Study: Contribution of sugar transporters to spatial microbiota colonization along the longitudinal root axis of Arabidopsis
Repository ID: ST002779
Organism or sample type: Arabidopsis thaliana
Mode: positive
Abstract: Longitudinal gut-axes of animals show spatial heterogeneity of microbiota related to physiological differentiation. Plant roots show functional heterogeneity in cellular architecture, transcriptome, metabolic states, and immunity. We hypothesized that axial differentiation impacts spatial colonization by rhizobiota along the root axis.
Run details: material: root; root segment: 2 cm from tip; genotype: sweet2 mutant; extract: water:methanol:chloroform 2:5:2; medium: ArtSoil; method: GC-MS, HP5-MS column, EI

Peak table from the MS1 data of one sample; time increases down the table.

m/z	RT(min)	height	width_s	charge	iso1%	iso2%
156.9	21.94	1.8e3	7	-	-	-
450.2	21.94	1.8e3	2	-	-	-
309.0	21.94	1.5e3	2	1	33	-
319.1	21.94	1.5e3	2	1	32	-
252.0	21.94	1.3e3	3	-	-	-
272.1	21.94	1.2e3	1	-	-	-
130.0	21.95	1.2e3	2	-	-	-
231.0	21.95	1.2e3	2	-	-	-
100.9	21.95	1.4e3	7	-	-	-
145.9	21.97	1.2e3	5	-	-	-
115.9	21.98	2.2e3	3	-	-	-
306.0	21.98	1.1e3	2	-	-	-
230.1	21.99	3.0e3	2	-	-	-
319.1	21.99	2.4e3	2	-	-	-
165.8	21.99	1.8e3	21	-	-	-
243.0	21.99	1.7e3	2	-	-	-
231.0	21.99	1.6e3	2	-	-	-
291.0	21.99	9.7e2	2	-	-	-
129.0	21.99	4.5e3	2	-	-	-
218.1	21.99	3.5e3	2	-	-	-
318.1	21.99	2.9e3	2	-	-	-
433.2	21.99	2.7e3	2	-	-	-
293.1	21.99	1.9e3	2	1	33	-
320.0	21.99	1.0e3	2	1	33	-
361.2	21.99	3.6e3	2	1	34	-
305.1	21.99	2.8e3	2	-	-	-
203.0	21.99	1.7e3	3	-	-	-
143.0	21.99	1.4e3	3	-	-	-
434.2	21.99	1.3e3	2	-	-	-
126.0	21.99	2.5e3	79	-	-	-
103.9	21.99	1.8e3	40	-	-	-
317.0	21.99	1.0e3	2	-	-	-
62.9	22.03	9.9e2	46	-	-	-
95.1	22.05	1.8e3	5	-	-	-
163.9	22.07	1.7e3	21	-	-	-
87.9	22.08	1.9e3	29	-	-	-
156.9	22.11	1.5e3	19	-	-	-
146.0	22.11	1.1e3	4	-	-	-
96.9	22.11	6.7e3	5	-	-	-
97.9	22.13	1.2e3	51	-	-	-
